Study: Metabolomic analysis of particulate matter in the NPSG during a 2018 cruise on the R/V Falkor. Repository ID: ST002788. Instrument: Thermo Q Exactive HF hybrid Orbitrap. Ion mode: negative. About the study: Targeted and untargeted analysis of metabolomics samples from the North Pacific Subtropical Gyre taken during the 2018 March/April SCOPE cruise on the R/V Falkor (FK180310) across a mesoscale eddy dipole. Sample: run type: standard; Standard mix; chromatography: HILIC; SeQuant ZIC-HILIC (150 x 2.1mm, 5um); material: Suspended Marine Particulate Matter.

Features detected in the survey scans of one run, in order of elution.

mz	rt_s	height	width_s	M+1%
96.056	293	1.5e5	15	-
225.089	293	1.5e5	13	-
60.979	293	1.4e5	6	-
111.019	294	5.4e5	17	-
257.103	295	1.0e5	17	-
168.004	295	9.0e4	11	-
73.028	296	5.0e5	46	-
114.019	296	1.7e5	22	-
166.017	296	1.6e5	21	-
99.019	296	1.5e5	24	-
241.108	296	1.2e5	29	-
78.918	296	1.0e5	9	-
305.125	296	8.1e4	23	-
125.899	296	7.2e4	10	-
178.080	296	6.4e4	13	-
157.051	297	3.2e5	14	-
180.093	297	2.1e5	18	-
149.046	297	1.6e5	14	-
190.073	297	1.1e5	5	-
78.966	297	7.6e4	6	-
61.009	298	1.7e5	11	-
60.975	298	1.5e5	11	-
227.345	298	1.4e5	12	-
163.006	299	8.7e4	7	-
61.027	299	2.7e5	46	-
187.097	299	1.7e5	45	-
172.007	300	4.2e5	15	-
61.017	302	4.9e5	14	-
146.024	302	8.3e4	5	-
61.002	303	4.9e5	9	-
99.044	303	1.7e5	23	-
370.975	303	1.0e5	8	-
307.140	303	1.0e5	6	-
180.957	303	9.6e4	10	-
60.974	304	1.6e5	33	-
215.045	304	9.9e4	16	-
203.056	304	8.8e4	9	-
60.870	305	6.2e5	6	-
155.070	305	1.3e5	60	-
227.129	305	1.1e5	9	-
